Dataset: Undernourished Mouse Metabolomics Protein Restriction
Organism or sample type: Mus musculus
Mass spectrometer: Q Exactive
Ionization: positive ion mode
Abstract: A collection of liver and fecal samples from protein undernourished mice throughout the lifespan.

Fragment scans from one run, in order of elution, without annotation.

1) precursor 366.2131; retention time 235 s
55.0561=9  56.0514=9
58.0671=5  72.0829=77
74.0622=37  86.0990=6
101.0739=20  120.0843=37
128.1108=22  129.1061=7
138.0952=4  155.1226=5
166.0912=15  173.1336=100
201.1293=62  267.1419=10

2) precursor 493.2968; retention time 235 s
70.0672=11  72.0829=4
84.0832=8  86.0986=4
91.0570=13  98.0994=14
100.0787=9  101.9177=2
104.0560=2  107.0521=2
112.1153=12  113.0743=6
117.0369=4  119.0527=25
120.0606=26  129.1424=4
131.0537=2  135.0479=2
145.0327=6  146.0404=8
155.1223=25  209.1767=2
212.1815=4  229.2095=8
247.0838=3  251.0777=17
253.0934=3  265.0935=31
269.0862=3  291.3015=2
322.1541=4  349.2208=2
390.7483=2  422.6585=2
464.2677=3  493.2956=100

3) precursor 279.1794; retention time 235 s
86.0990=8  103.0572=4
120.0844=100  149.0278=15
201.0523=7  219.0634=9
279.1783=9

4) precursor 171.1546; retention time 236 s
55.0561=19  71.9314=5
72.0466=100  83.0880=27
89.0735=78  89.9425=24
93.0729=5  107.0889=5
107.9536=6  111.0475=5
111.0838=9  125.0999=8
125.9647=5  130.9703=18
148.9815=37  171.1543=88

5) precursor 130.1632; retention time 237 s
57.0718=8  71.9314=4
74.0258=16  74.0986=10
78.0010=4  84.0469=3
84.0833=4  85.0672=2
87.0066=14  88.1148=42
89.9426=4  107.9535=4
113.9671=2  130.1630=100

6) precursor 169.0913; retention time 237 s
69.0356=23  79.0566=11
81.0723=55  85.0673=5
95.0885=9  99.0833=12
107.0882=4  109.0681=100
111.0474=57  123.0842=70
127.0793=40  141.1431=5
151.0799=15  169.0912=30

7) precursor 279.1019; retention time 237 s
69.0721=8  86.0990=63
120.0844=100  149.0277=26
201.0524=13  219.0636=16
279.1012=39

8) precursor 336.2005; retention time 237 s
55.0561=7  72.0829=100
97.0676=5  101.0628=7
109.0678=5  111.0476=5
115.0790=5  120.0844=27
123.0841=5  126.0258=5
143.1222=66  166.0913=21
171.1179=35

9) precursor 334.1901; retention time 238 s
56.0514=56  61.0127=31
74.0622=9  75.0285=4
86.0990=40  101.0741=6
104.0559=100  121.0683=4
127.0907=6  130.0725=45
132.1059=27  157.1383=6
158.0681=9  175.0952=66
203.0909=86  203.1451=33
334.1884=7

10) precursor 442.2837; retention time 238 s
70.0672=8  72.0829=67
84.0832=4  100.0787=6
107.0523=66  112.1154=4
149.0644=8  205.1397=16
206.1236=87  220.1396=5
229.1602=4  276.2143=5
277.1998=5  294.2256=5
425.2555=5  442.2828=100

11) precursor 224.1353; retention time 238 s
58.0670=14  60.0828=8
79.0565=20  91.0569=16
93.0726=55  95.0521=4
105.0477=3  113.9671=5
119.0529=6  121.0684=20
155.9799=3  165.0595=39
224.1346=100

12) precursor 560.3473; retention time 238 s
69.0720=4  72.0830=36
84.0469=7  86.0990=100
102.0581=7  126.0587=7
132.1060=17  171.0812=4
185.1705=23  213.1657=19
219.1410=5  330.1763=11
342.2114=10  348.1870=11
429.2455=4  560.3416=4

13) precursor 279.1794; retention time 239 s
69.0720=11  86.0990=100
120.0844=8  149.0277=7
166.0912=5  219.0633=5
279.1782=5

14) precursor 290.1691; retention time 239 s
59.0511=7  81.0725=18
93.0723=4  95.0883=5
99.0835=5  101.0628=26
109.0681=37  111.0473=25
121.1051=27  123.0843=20
123.1204=9  127.0792=34
139.1158=23  149.1004=8
157.1267=6  167.1112=18
169.0910=100  181.1278=6
185.1233=18  227.1346=36
255.1302=10  273.1413=29
290.1680=17

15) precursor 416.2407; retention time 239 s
57.0718=4  58.0670=7
70.0673=14  81.0722=19
84.0832=24  86.0990=19
99.0470=22  102.0943=17
115.0424=13  123.1204=33
145.0540=53  202.1134=100
216.1295=12  279.9032=4
416.2397=93

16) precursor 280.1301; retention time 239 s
69.0721=9  74.0080=6
86.0989=100  87.1023=24
95.0883=6  120.0150=17
120.0843=6  149.0276=4
166.0917=4

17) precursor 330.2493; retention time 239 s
55.0561=6  72.0829=100
86.0990=5  171.1542=33
199.1502=24

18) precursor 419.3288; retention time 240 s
55.9979=4  57.0718=48
70.0672=6  71.0877=100
72.0831=6  82.8845=5
85.1037=65  86.0989=16
91.0571=13  117.9248=5
127.1522=12  136.0796=8
141.1067=14  149.0279=93
159.0960=7  184.9633=6
205.7753=6  233.8157=5

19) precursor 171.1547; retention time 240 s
55.0561=28  72.0466=95
79.0569=5  83.0879=33
89.0736=81  89.9424=17
93.0728=5  97.0677=4
107.0885=6  107.9537=9
109.0680=5  111.0473=7
111.0837=8  125.1001=9
130.9702=23  148.9815=32
153.0957=5  171.1543=100

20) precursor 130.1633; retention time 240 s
57.0719=9  67.0563=2
71.9316=4  74.0258=15
74.0986=11  78.0010=3
84.0468=3  84.0833=4
85.0673=2  87.0066=15
88.1147=50  89.9425=3
107.9531=2  113.9669=3
130.1629=100

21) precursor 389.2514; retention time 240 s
60.0464=8  86.0989=100
87.0578=8  105.0731=5
128.1111=5  136.0796=4
164.0753=7  173.1337=46
182.0864=6  189.1290=33
201.1293=28  314.2179=4

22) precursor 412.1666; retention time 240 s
56.0515=60  61.0125=51
83.8759=6  88.0418=13
104.0560=100  108.0476=7
108.9168=7  117.8897=6
120.0844=89  126.0586=17
137.0637=35  156.0536=7
166.0914=38  174.0634=24
175.0917=14  200.0774=11
201.0749=23  216.9336=8
219.0860=26  235.1136=8
247.0817=73  281.1205=50
326.7870=9  336.8221=8

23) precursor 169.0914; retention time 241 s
67.0563=7  69.0357=27
79.0567=15  81.0723=52
85.0672=10  95.0884=11
99.0833=13  105.0725=4
109.0681=100  109.1047=4
111.0474=70  111.0838=4
123.0842=71  127.0792=39
141.0953=5  141.1427=7
151.0799=15  169.0913=42

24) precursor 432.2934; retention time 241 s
69.0715=4  70.0673=20
72.0828=8  86.0990=46
87.0464=8  89.0623=100
107.0528=7  119.0904=5
133.0898=57  157.0807=13
177.1175=16  213.1301=8
255.8421=5  271.0290=5
326.2181=5  338.2638=5
415.2653=34

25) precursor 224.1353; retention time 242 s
58.0671=18  60.0826=10
79.0566=23  91.0569=19
93.0727=65  95.0520=4
105.0476=5  113.9672=3
119.0528=10  121.0685=25
159.9736=3  165.0596=46
200.9778=4  224.1347=100

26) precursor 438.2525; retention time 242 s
72.0829=26  91.0570=6
119.0527=19  147.0484=100
203.1238=5  204.1080=52
274.1991=4  275.1825=7
292.2104=29  438.2519=45

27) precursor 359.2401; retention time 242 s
69.0720=11  86.0990=100
87.0579=8  96.0835=5
98.0265=6  132.1056=6
141.1064=16  155.1224=20
183.1182=11  200.1453=73
228.1410=28

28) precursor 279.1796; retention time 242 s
69.0720=12  86.0990=100
120.0838=7  124.0907=4
149.0279=43  166.0911=5
201.0522=23  204.0497=5
219.0636=31

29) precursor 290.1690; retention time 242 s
59.0510=5  81.0723=19
93.0729=6  101.0628=26
102.0942=4  109.0681=48
111.0474=27  121.1049=22
123.0844=20  123.1206=13
127.0793=35  139.1161=27
141.0952=4  149.1006=4
157.1269=5  167.1119=17
169.0910=100  185.1228=15
202.1133=6  209.1239=8
227.1343=36  237.1189=4
255.1302=9  273.1402=26
290.1684=22

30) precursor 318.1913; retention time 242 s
69.0720=12  86.0990=100
146.0644=16  188.0762=36
205.1033=33  318.1906=16

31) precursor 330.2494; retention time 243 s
72.0829=100  171.1544=32
199.1497=33

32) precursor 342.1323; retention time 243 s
55.0561=7  67.0564=10
69.0719=5  70.0673=12
81.0723=5  83.0516=6
86.0991=9  91.0570=10
93.0728=11  95.0520=6
97.0315=6  97.0676=6
107.0524=16  107.0886=6
109.0318=34  111.0474=8
111.0840=9  119.0894=6
133.1051=16  143.0896=10
161.1008=17  163.1163=9
171.0847=9  173.1013=9
181.1280=8  189.0970=20
191.1121=18  207.1078=21
209.1236=28  224.1334=6
225.1189=100  227.1349=23
242.1456=6  289.0827=9
306.1076=9  307.0938=86

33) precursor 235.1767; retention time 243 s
55.0561=5  69.0720=7
71.0513=4  79.0566=5
81.0723=6  86.0989=100
91.0568=4  93.0728=13
95.0883=9  105.0732=7
107.0888=19  119.0891=18
121.1048=8  133.1052=10
135.1207=12  173.1376=7
175.1536=12  191.1488=4
217.1651=5  235.1765=14

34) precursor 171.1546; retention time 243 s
55.0562=30  67.0564=5
71.9313=7  72.0466=100
79.0566=9  83.0880=41
89.0736=97  89.9425=15
93.0726=8  107.0884=5
107.9535=10  111.0474=8
111.0839=14  125.1000=12
126.1027=6  130.9703=16
148.9817=31  153.0954=6
171.1543=94

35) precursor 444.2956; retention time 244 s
55.0561=7  70.0672=8
72.0829=100  84.0468=5
86.0989=19  87.0580=5
89.0736=16  124.0793=5
127.0900=7  141.1065=7
166.0555=5  169.1019=12
183.0821=9  186.1289=11
197.0978=8  200.1088=20
214.1250=39  231.1770=8
245.1929=5  313.1958=19

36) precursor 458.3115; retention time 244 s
55.0561=7  72.0829=100
84.0468=7  86.0988=11
117.1057=19  126.0257=7
183.1179=4  194.0868=4
211.1140=11  220.0341=8
228.1409=42  231.1767=6
248.0296=20  266.0406=7
327.2137=12

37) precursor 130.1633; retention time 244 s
57.0718=9  71.9315=4
74.0259=15  74.0985=11
78.0011=5  84.0469=5
84.0833=7  85.0674=4
87.0066=22  88.1147=49
89.9425=5  107.9536=5
113.9672=4  122.8424=2
130.1630=100

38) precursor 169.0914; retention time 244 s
69.0356=26  79.0565=16
81.0723=49  85.0673=9
95.0885=4  99.0834=14
109.0681=100  111.0474=85
123.0841=62  123.1203=9
127.0791=45  151.0802=12
169.0913=35

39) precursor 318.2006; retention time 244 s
69.0720=12  86.0990=100
146.0641=13  188.0762=38
205.1033=31

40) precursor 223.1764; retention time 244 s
55.0560=7  64.0905=4
67.0563=19  79.0564=13
81.0724=64  83.0880=5
91.0569=6  93.0724=14
95.0884=100  105.0732=9
107.0887=37  109.1046=31
119.0519=6  121.1049=6
123.0842=9  123.1206=25
145.1058=7  149.0276=11
149.0643=6  152.0521=5
157.8860=5  163.1535=22
167.0389=5  187.1543=5
200.9778=5  205.0552=6
205.1653=10  208.0425=9
223.1756=41
